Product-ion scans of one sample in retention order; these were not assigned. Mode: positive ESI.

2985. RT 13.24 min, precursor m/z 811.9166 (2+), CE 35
m/z,intensidade
736.8202,1.000
680.3155,0.540
737.5071,0.378
788.5529,0.240
681.0963,0.179
1165.5459,0.177
722.8384,0.120
793.7218,0.117
666.4639,0.105
802.2395,0.093
1164.5522,0.084
1066.5392,0.079
1222.5850,0.076
1166.5421,0.073
667.1236,0.049
723.5552,0.045
1065.5334,0.041

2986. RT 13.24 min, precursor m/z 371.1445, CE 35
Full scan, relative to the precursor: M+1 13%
m/z,intensidade
352.9889,1.000
209.1388,0.534
355.0515,0.467
192.0164,0.140
335.0587,0.130
279.9763,0.082
354.4174,0.053
336.0650,0.051
324.9634,0.045

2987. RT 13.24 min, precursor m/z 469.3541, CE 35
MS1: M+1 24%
m/z,intensidade
451.0639,1.000
307.0376,0.701
340.0706,0.475
461.2455,0.463
379.2561,0.442
424.0632,0.384
411.1796,0.283
447.6644,0.255
376.8535,0.236
409.1424,0.229
452.2401,0.226
453.9171,0.226
394.1771,0.224
379.9979,0.221
425.0582,0.219
353.1273,0.215
405.6718,0.214
428.3021,0.197
434.4128,0.175
402.8094,0.171
350.9875,0.164
280.9791,0.161

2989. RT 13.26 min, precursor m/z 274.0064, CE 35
m/z,intensidade
256.1235,1.000
228.0298,0.671
232.9938,0.623
244.0753,0.485
255.2913,0.471
230.0344,0.462
257.0874,0.275
186.0166,0.241
238.1219,0.237
187.1252,0.195
217.2070,0.194
226.0531,0.172
129.1243,0.116
218.1295,0.112
257.7858,0.099
202.0997,0.095
268.2387,0.090
127.0245,0.084
145.0621,0.067
211.1434,0.064
189.2208,0.064
175.1049,0.061

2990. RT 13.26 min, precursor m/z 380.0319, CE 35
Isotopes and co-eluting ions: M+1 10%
m/z,intensidade
311.9073,1.000

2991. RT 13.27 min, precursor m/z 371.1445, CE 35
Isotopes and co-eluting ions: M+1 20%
m/z,intensidade
353.0562,1.000
355.1239,0.869
209.1372,0.512
192.1844,0.111
335.0540,0.102
335.9843,0.060
354.1562,0.059
325.0014,0.043

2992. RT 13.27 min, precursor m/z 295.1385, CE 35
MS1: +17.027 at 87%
m/z,intensidade
248.9691,1.000
250.0463,0.430
277.1185,0.164
271.7288,0.145
250.9951,0.125
182.1287,0.097
285.8020,0.071
266.9498,0.070
237.1449,0.049

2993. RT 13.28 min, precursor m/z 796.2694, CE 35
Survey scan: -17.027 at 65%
m/z,intensidade
760.4272,1.000
455.1014,0.640
658.4129,0.534
722.8798,0.474
761.1125,0.431
322.7054,0.428
646.4351,0.370
718.5328,0.369
438.8220,0.320
627.9647,0.319
734.0787,0.318
724.3215,0.312
714.5721,0.308
501.5922,0.302
442.3683,0.260
634.4315,0.255
314.9620,0.234
254.9866,0.230
610.1575,0.197
688.8329,0.187
647.1677,0.186
757.8133,0.173

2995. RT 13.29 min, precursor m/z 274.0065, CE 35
m/z,intensidade
228.0782,1.000
246.1842,0.638
232.9205,0.609
256.1034,0.456
243.9249,0.410
217.2718,0.246
231.9818,0.236
230.0989,0.211
245.1323,0.209
210.1019,0.178
203.0565,0.178
226.0717,0.169
157.0219,0.151
201.1336,0.150
250.2905,0.135
238.1311,0.128
216.2551,0.124
212.1177,0.124
247.1589,0.103
259.1937,0.102
264.7382,0.102
130.0120,0.091

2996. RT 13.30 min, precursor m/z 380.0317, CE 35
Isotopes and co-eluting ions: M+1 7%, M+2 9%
m/z,intensidade
311.8837,1.000

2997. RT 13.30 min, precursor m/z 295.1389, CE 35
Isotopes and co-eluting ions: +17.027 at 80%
m/z,intensidade
249.0146,1.000
249.9879,0.635
271.7751,0.373
277.0355,0.169
182.1271,0.148
286.2018,0.101
267.0779,0.100
251.0242,0.082
223.0173,0.077
237.0609,0.071
253.9692,0.067
272.7764,0.050
269.0125,0.048
193.1420,0.041
267.9101,0.041

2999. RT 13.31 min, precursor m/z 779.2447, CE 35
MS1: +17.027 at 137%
m/z,intensidade
732.6459,1.000
656.3969,0.402
636.1824,0.352
728.9053,0.289
383.7386,0.188
445.1154,0.184
515.1992,0.127
769.7698,0.107
306.2216,0.107
376.8902,0.081
390.9973,0.070
375.0356,0.070
742.3884,0.060
743.1092,0.055

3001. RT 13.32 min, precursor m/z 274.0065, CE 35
m/z,intensidade
256.1981,1.000
244.0756,0.799
255.3074,0.679
245.9662,0.544
233.0041,0.498
217.2263,0.470
228.0505,0.437
259.1359,0.358
226.1959,0.350
189.0481,0.344
216.1153,0.319
185.0829,0.310
230.0175,0.245
143.1826,0.198
167.9497,0.182
149.1911,0.167
242.0314,0.145
199.2393,0.104
107.0888,0.102
227.0661,0.099
200.1955,0.083
196.0629,0.083

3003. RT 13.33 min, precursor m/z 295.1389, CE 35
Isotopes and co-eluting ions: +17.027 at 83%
m/z,intensidade
249.0504,1.000
271.7833,0.677
250.0509,0.572
182.0927,0.220
251.0106,0.206
277.1450,0.197
285.7186,0.111
233.0567,0.083
266.9209,0.066
253.9375,0.065
223.1664,0.058
278.2790,0.055
211.1512,0.046
219.1928,0.044

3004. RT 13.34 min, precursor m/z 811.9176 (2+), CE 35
m/z,intensidade
736.7991,1.000
680.2536,0.468
737.5339,0.429
788.5797,0.269
1165.5491,0.199
681.0275,0.197
723.0103,0.174
666.6000,0.156
793.6691,0.118
1066.5090,0.092
802.2119,0.082
1164.4567,0.080
1222.6073,0.068
1166.5891,0.061
728.6406,0.049
1065.4792,0.049
995.4788,0.041

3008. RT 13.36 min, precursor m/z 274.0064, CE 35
m/z,intensidade
256.1360,1.000
246.0330,0.624
244.1513,0.323
232.9763,0.296
228.0603,0.282
230.1009,0.246
168.1806,0.177
185.1401,0.167
265.1791,0.144
217.2658,0.141
249.1972,0.131
201.2386,0.128
192.2082,0.125
226.0734,0.121
243.1541,0.094
212.1641,0.090
227.0018,0.083
185.9525,0.080
203.2079,0.076
229.2075,0.075
184.0387,0.074
253.2351,0.068

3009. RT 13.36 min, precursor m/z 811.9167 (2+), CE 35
m/z,intensidade
736.7779,1.000
680.3038,0.511
737.5142,0.393
788.5522,0.221
1165.5568,0.170
723.0373,0.167
681.0865,0.155
666.1703,0.124
793.6098,0.117
1164.6801,0.097
1222.5537,0.085
1066.4705,0.072
1166.5303,0.065
802.4415,0.065
666.8474,0.057
728.6205,0.054

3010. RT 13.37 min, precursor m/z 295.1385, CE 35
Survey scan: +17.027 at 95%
m/z,intensidade
249.1738,1.000
182.1722,0.315
250.2074,0.186
237.0841,0.162
277.1491,0.147
272.2985,0.127
165.1732,0.121
253.9356,0.069
280.7546,0.056
264.9472,0.053
286.3385,0.050
250.9294,0.043
266.9540,0.041

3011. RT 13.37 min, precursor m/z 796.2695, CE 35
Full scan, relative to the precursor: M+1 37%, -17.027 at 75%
m/z,intensidade
776.7290,1.000
760.3416,0.560
378.8025,0.526
713.5553,0.492
651.2932,0.304
652.7624,0.264
495.7599,0.250
778.5086,0.247
766.5399,0.221
364.3333,0.213
628.0036,0.181
702.3789,0.178
430.3912,0.178
709.6650,0.170
628.7780,0.140
593.5714,0.138
264.9204,0.136
429.7870,0.102
388.7032,0.101
690.0945,0.093
633.4894,0.089
255.0452,0.082

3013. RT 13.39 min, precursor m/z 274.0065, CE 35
m/z,intensidade
256.1357,1.000
228.0424,0.473
232.9695,0.466
230.0111,0.438
227.0047,0.307
185.0743,0.235
232.1835,0.221
201.9142,0.192
258.8318,0.158
246.2119,0.151
220.8176,0.128
226.0881,0.127
129.1124,0.124
238.1484,0.115
244.1330,0.110
211.9771,0.105
189.9168,0.104
203.1756,0.097
253.0800,0.089
184.0566,0.074
257.0764,0.070
251.0596,0.068

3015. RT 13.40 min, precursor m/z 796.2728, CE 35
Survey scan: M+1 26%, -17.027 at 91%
m/z,intensidade
760.7006,1.000
652.5198,0.584
628.3203,0.578
708.1857,0.431
496.7932,0.412
739.3851,0.345
364.4041,0.328
743.7271,0.286
616.3430,0.276
439.3250,0.269
360.2764,0.244
697.4222,0.208
307.2406,0.206
759.4836,0.196
438.3405,0.178
460.5244,0.177
740.4810,0.157
698.1015,0.152
678.2237,0.128
663.4060,0.124
704.4557,0.117
646.5629,0.111

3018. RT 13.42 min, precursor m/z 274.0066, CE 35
m/z,intensidade
255.9387,1.000
227.9505,0.747
233.0068,0.513
246.0710,0.332
265.2143,0.312
230.1045,0.297
202.1574,0.255
250.3004,0.169
231.9609,0.165
217.2172,0.139
229.0180,0.135
235.1321,0.130
257.2091,0.114
151.1901,0.108
129.1055,0.107
218.0480,0.090
130.9912,0.087
210.1374,0.080
234.0731,0.073
238.0281,0.073
266.2195,0.071
213.1680,0.061

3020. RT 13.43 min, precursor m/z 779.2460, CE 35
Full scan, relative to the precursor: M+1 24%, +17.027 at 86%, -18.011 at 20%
m/z,intensidade
440.9053,1.000
420.3766,0.417
581.5970,0.380
522.6261,0.366
662.2953,0.355
703.4243,0.253
666.5355,0.207
614.5441,0.188
743.8180,0.158
481.0243,0.142
507.9815,0.125
255.0758,0.106
732.0040,0.099
757.5300,0.097
748.1529,0.092
377.7397,0.079
598.0316,0.073

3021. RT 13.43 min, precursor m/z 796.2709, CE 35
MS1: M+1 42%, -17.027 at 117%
m/z,intensidade
760.5479,1.000
627.8140,0.674
769.0797,0.641
438.7221,0.586
635.5309,0.557
364.8383,0.419
681.4186,0.415
343.2317,0.406
749.7617,0.365
570.8152,0.323
409.9481,0.309
628.8434,0.300
591.1144,0.295
734.9910,0.280
496.6782,0.257
322.9712,0.219
689.9234,0.209
592.5538,0.204
731.0308,0.203
315.1284,0.191
264.7419,0.135
270.7961,0.102

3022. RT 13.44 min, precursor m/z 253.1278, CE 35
m/z,intensidade
162.8728,1.000
208.2033,0.474
145.0780,0.430
235.2176,0.277
207.0489,0.257
237.0015,0.192
221.2024,0.175
199.0326,0.159
211.2711,0.124
127.0592,0.120
169.1256,0.109
225.0226,0.097
197.2309,0.095
244.0113,0.083
209.1817,0.070
236.2111,0.067
85.1102,0.059
151.1544,0.046

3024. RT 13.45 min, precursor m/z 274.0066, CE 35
m/z,intensidade
255.9687,1.000
232.7519,0.532
228.0285,0.465
230.0924,0.214
185.1001,0.211
257.2197,0.161
245.9230,0.153
265.9188,0.146
129.1115,0.130
204.0884,0.107
211.1806,0.103
259.0727,0.098
250.9515,0.071
247.1470,0.063
215.0541,0.061
248.1043,0.061
250.1152,0.060
186.1347,0.058
245.0730,0.058
149.9928,0.051
214.2347,0.044
172.0731,0.042

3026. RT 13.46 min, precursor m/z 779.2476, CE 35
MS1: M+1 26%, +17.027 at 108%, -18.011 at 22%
m/z,intensidade
765.7161,1.000
760.9208,0.382
337.3183,0.257
660.3160,0.235
690.9102,0.197
756.5229,0.159
409.3641,0.137
626.0546,0.113
743.8865,0.103
389.1625,0.093
674.9272,0.091
292.3264,0.076
441.2717,0.060
718.8730,0.044
742.6253,0.044
746.3657,0.044
617.1439,0.042

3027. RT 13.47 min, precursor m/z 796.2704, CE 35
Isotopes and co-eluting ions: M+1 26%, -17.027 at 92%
m/z,intensidade
777.8425,1.000
627.8210,0.785
760.1119,0.782
644.8641,0.588
365.0524,0.462
471.2354,0.413
775.7669,0.396
760.7259,0.354
420.8242,0.316
530.2933,0.272
307.1431,0.250
778.5627,0.246
570.5901,0.243
497.0452,0.237
676.6076,0.185
306.2123,0.178
512.0287,0.177
503.8801,0.163
396.4284,0.149
402.7100,0.147
647.1132,0.133
626.0329,0.118

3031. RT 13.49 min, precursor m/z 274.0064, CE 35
m/z,intensidade
256.0272,1.000
227.9711,0.652
233.0768,0.633
245.8984,0.590
255.2319,0.516
265.0412,0.370
129.1741,0.296
258.9883,0.240
238.2410,0.220
230.1295,0.201
175.1307,0.185
203.9576,0.177
185.9122,0.174
230.9551,0.169
244.2016,0.156
217.1892,0.152
189.2079,0.137
231.9624,0.128
149.0377,0.108
257.0515,0.099
272.0720,0.095
214.2641,0.092

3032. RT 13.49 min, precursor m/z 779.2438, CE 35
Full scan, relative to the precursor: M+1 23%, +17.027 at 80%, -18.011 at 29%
m/z,intensidade
732.8177,1.000
728.4048,0.957
616.7481,0.763
440.8110,0.761
694.4274,0.688
691.7072,0.524
396.4885,0.493
526.9948,0.470
760.3298,0.468
470.0828,0.383
624.0214,0.331
652.3470,0.323
435.0343,0.297
636.7916,0.271
381.9388,0.263
461.4960,0.251
353.1938,0.221
423.2484,0.216
733.6276,0.197
718.6270,0.192
554.5703,0.130
506.1841,0.129

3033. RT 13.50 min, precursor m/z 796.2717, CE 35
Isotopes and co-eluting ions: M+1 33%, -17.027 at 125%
m/z,intensidade
364.7216,1.000
758.8488,0.800
760.2944,0.753
628.4670,0.686
629.1417,0.619
496.5168,0.604
782.2177,0.578
730.3642,0.554
454.9133,0.345
585.7631,0.341
603.8546,0.341
763.6752,0.332
736.4850,0.308
593.0878,0.304
411.7309,0.291
778.5953,0.272
703.9499,0.256
570.7419,0.253
623.9239,0.249
643.5023,0.242
706.2821,0.239
267.0365,0.213

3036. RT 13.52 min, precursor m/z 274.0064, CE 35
m/z,intensidade
232.9745,1.000
256.1368,0.945
227.8906,0.469
222.1640,0.396
129.1429,0.319
246.1864,0.288
255.2177,0.251
259.0820,0.225
199.0363,0.163
264.7411,0.150
230.0078,0.137
201.2381,0.128
188.9810,0.114
256.9636,0.102
250.8990,0.099
212.0461,0.086
202.0163,0.082
233.8624,0.079
188.1505,0.066
218.1294,0.064
214.0029,0.062
225.0946,0.058

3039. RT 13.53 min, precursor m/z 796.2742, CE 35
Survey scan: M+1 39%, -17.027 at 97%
m/z,intensidade
454.4442,1.000
777.4781,0.924
751.3511,0.747
768.5045,0.514
711.9301,0.504
632.9825,0.490
628.0698,0.479
628.8948,0.405
724.3939,0.402
645.9654,0.320
323.3635,0.265
496.1744,0.249
533.8037,0.249
417.2845,0.248
760.3788,0.173
528.4276,0.166
287.2014,0.158
725.0010,0.157
654.1719,0.132
778.2579,0.110
689.6635,0.093
635.1711,0.084

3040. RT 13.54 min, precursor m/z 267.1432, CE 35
m/z,intensidade
250.9541,1.000
252.0522,0.384
248.9700,0.192
222.8151,0.119

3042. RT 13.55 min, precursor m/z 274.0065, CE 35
m/z,intensidade
256.1275,1.000
232.7357,0.958
228.0540,0.706
246.2232,0.632
215.7920,0.384
171.9943,0.277
230.0689,0.270
265.3043,0.247
257.0251,0.198
144.9825,0.140
221.1655,0.137
222.2570,0.124
184.1471,0.104
191.1989,0.099
210.0806,0.095
231.0112,0.090
255.2030,0.083
201.9433,0.082
188.9534,0.064
234.0483,0.061
250.8219,0.058
248.0836,0.055

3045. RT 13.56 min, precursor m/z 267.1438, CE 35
m/z,intensidade
250.9626,1.000
252.0181,0.458
249.0219,0.305
223.0252,0.082
225.2533,0.078
239.1194,0.072
239.9564,0.065
235.1304,0.052
193.0162,0.048
211.0264,0.043

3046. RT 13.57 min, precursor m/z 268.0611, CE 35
m/z,intensidade
239.9959,1.000
227.0776,0.710
252.9858,0.604
252.0102,0.500
204.0464,0.248
245.0264,0.233
250.0927,0.223
202.1054,0.151
249.1272,0.119
259.1055,0.088
223.2493,0.075
212.1712,0.074
136.0785,0.052
205.1723,0.046
123.0579,0.045
222.1119,0.043
81.0675,0.041

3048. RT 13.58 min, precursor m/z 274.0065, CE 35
m/z,intensidade
232.9290,1.000
256.0865,0.826
246.0958,0.737
255.1609,0.493
172.0880,0.378
215.9595,0.284
228.1622,0.238
230.0980,0.201
217.1499,0.198
231.2630,0.178
257.1519,0.149
212.1766,0.143
244.1003,0.140
238.1566,0.127
202.0789,0.100
158.0903,0.096
163.0636,0.093
239.0940,0.093
222.1568,0.092
260.2944,0.089
258.9145,0.085
191.0165,0.080

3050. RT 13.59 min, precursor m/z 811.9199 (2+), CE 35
m/z,intensidade
736.7870,1.000
680.2661,0.483
737.5130,0.384
788.5219,0.241
681.0386,0.233
1165.4952,0.198
723.0943,0.149
666.5546,0.133
793.8343,0.117
802.2296,0.093
1164.5801,0.091
1066.5319,0.082
1222.6243,0.077
1166.5237,0.072
727.8313,0.059
665.8378,0.047
1065.4609,0.047
789.5000,0.043
728.5286,0.041

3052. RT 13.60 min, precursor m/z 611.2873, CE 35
m/z,intensidade
449.2062,1.000
398.2325,0.937
448.1839,0.428
397.2586,0.410
578.2325,0.314
450.2095,0.168
399.1940,0.159
195.1254,0.150
437.1982,0.123
366.2305,0.101
369.2366,0.092
436.2372,0.072
579.3997,0.066
236.1785,0.062
368.2463,0.059
365.2690,0.057
196.1474,0.054
593.3057,0.041
237.2453,0.040

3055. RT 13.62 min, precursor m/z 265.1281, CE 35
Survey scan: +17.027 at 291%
m/z,intensidade
249.0182,1.000
250.0293,0.158
221.0440,0.137
191.0909,0.129
247.0370,0.126
219.1279,0.048
237.9336,0.043
208.9518,0.043

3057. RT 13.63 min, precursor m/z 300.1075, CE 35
m/z,intensidade
138.0952,1.000
246.1772,0.378
282.0647,0.375
162.1239,0.150
120.1059,0.101
264.1733,0.081
204.2151,0.062

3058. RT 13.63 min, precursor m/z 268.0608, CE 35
m/z,intensidade
226.9862,1.000
240.0260,0.950
250.0316,0.633
253.0163,0.627
251.9402,0.496
251.0412,0.265
203.9315,0.253
259.1346,0.193
202.0880,0.187
223.2241,0.136
222.1935,0.129
208.1915,0.115
136.0729,0.109
224.1990,0.101
225.2293,0.086
244.9993,0.072
166.1505,0.071
259.7770,0.069
246.8065,0.069
197.1324,0.043
212.1573,0.043

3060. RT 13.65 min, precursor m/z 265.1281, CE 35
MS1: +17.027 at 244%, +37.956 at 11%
m/z,intensidade
248.9866,1.000
247.0897,0.177
220.8176,0.168
249.9395,0.161
191.0084,0.140
219.0674,0.090
209.0564,0.066
205.1092,0.043

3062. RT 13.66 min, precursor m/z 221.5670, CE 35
m/z,intensidade
152.0352,1.000
177.0415,0.333
193.1106,0.271
202.9942,0.252
201.0185,0.185
204.0340,0.132
175.1238,0.124
190.2352,0.072
178.1269,0.067
137.0997,0.062
206.1400,0.053
191.1259,0.053
189.2218,0.053
180.1838,0.051

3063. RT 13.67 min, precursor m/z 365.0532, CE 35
m/z,intensidade
319.0029,1.000
347.2427,0.077
291.1335,0.068

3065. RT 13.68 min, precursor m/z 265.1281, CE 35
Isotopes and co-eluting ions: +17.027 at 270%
m/z,intensidade
249.0247,1.000
247.0378,0.122
250.1268,0.106
191.2146,0.098
221.0725,0.084
255.7972,0.062
209.2403,0.051
248.0499,0.046
219.1352,0.046
236.9104,0.044
235.2557,0.044
251.0215,0.040

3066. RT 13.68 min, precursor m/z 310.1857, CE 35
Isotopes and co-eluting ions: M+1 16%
m/z,intensidade
281.9844,1.000
246.0733,0.490
267.9357,0.355
244.0702,0.211
204.0435,0.138
114.1436,0.100
264.9766,0.094
247.0030,0.086
301.1483,0.076
202.0224,0.073
291.9156,0.063
268.9321,0.059
176.9324,0.053
208.2596,0.047

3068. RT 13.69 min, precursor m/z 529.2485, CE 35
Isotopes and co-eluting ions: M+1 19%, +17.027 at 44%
m/z,intensidade
337.1313,1.000
511.0400,0.415
330.9683,0.250
500.7752,0.238
319.0658,0.127
348.8489,0.125
493.0889,0.122
510.3500,0.105
426.8002,0.099
513.7025,0.098
414.4663,0.093
265.1882,0.085
413.3251,0.068
408.9085,0.062
247.0826,0.061
327.2635,0.058
523.8415,0.055
342.0167,0.053
202.9886,0.048
483.0336,0.048
416.1784,0.048
492.4296,0.046

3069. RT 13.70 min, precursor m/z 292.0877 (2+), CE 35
m/z,intensidade
231.8497,1.000
319.0493,0.928
240.9096,0.703
210.8536,0.584
282.7491,0.423
103.0976,0.167
318.0015,0.116
273.5577,0.115
396.7932,0.064
249.9293,0.061
201.6647,0.059
202.2699,0.056
275.1342,0.049
222.7317,0.048
379.0154,0.048
241.6329,0.041
219.6995,0.041

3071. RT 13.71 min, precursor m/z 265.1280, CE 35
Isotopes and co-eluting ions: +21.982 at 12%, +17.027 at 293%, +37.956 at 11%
m/z,intensidade
248.9876,1.000
247.0597,0.178
250.1049,0.134
220.9791,0.075
136.0346,0.073
219.0265,0.059
191.1305,0.051
251.1646,0.042
237.1018,0.041

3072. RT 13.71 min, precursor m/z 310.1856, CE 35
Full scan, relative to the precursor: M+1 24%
m/z,intensidade
282.0849,1.000
246.0855,0.538
267.9250,0.414
244.1402,0.243
204.0217,0.199
292.1009,0.126
268.9778,0.105
264.7910,0.094
247.0733,0.093
177.0195,0.080
263.9938,0.059
237.9729,0.048
202.0734,0.048
301.3128,0.043

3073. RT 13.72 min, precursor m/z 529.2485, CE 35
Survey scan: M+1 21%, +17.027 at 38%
m/z,intensidade
337.0107,1.000
510.8072,0.476
492.7952,0.287
264.8969,0.203
408.7006,0.121
264.2710,0.102
275.1330,0.078
365.2433,0.077
433.7557,0.075
415.2590,0.072
516.2797,0.068
515.4034,0.065
349.2443,0.058
499.4899,0.053
271.2012,0.048
396.1529,0.046
324.3230,0.043

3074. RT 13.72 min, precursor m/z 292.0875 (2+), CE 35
m/z,intensidade
318.9354,1.000
231.9391,0.709
241.0210,0.629
211.0940,0.549
282.9422,0.359
103.0421,0.181
201.9770,0.111
222.9749,0.104
273.9380,0.100
396.8714,0.083
318.2510,0.058
220.0261,0.055
274.9586,0.047
250.2052,0.042

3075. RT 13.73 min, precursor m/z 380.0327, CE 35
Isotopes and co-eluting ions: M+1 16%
m/z,intensidade
311.9239,1.000

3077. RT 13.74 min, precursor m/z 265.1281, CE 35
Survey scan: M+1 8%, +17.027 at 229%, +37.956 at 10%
m/z,intensidade
248.9464,1.000
250.0501,0.141
247.1150,0.125
256.2632,0.118
191.1653,0.112
221.0592,0.076
136.0041,0.075
219.0464,0.055
178.9481,0.046

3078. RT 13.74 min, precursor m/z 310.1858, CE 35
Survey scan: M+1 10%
m/z,intensidade
282.0334,1.000
246.0628,0.410
267.9106,0.354
244.0741,0.263
103.1195,0.254
204.0208,0.199
291.9961,0.106
245.2190,0.102
202.0785,0.085
268.9083,0.082
301.1322,0.075
263.9753,0.072
265.1293,0.065
209.1710,0.062
246.9887,0.056
114.1407,0.053
237.7657,0.048
208.0681,0.040

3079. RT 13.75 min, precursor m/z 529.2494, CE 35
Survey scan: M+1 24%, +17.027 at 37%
m/z,intensidade
337.1395,1.000
511.1843,0.395
483.0161,0.083
510.5254,0.081
492.9385,0.076
426.9507,0.074
505.6758,0.073
263.7219,0.073
366.9911,0.063
397.2580,0.058
414.3486,0.057
247.0874,0.054
396.4258,0.054
469.6606,0.047
524.6202,0.047
331.2019,0.045
348.9503,0.042
488.0156,0.041

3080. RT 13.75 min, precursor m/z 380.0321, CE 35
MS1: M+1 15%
m/z,intensidade
311.8704,1.000

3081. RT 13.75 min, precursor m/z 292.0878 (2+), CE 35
m/z,intensidade
231.8894,1.000
319.1001,0.742
240.8906,0.683
210.8316,0.635
282.7952,0.400
201.8341,0.173
103.0685,0.152
318.4762,0.130
273.6753,0.127
251.0422,0.097
222.7484,0.081
249.8868,0.075
274.6243,0.065
247.1985,0.058
241.8218,0.052
232.7272,0.046
249.2365,0.044
396.9715,0.041
252.6103,0.040

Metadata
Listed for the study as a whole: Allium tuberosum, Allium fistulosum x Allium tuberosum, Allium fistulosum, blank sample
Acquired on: LTQ-FT (Thermo Fisher Scientific)
This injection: organism: Allium tuberosum; cultivar: Kinumidori; tissue: leaf
Study: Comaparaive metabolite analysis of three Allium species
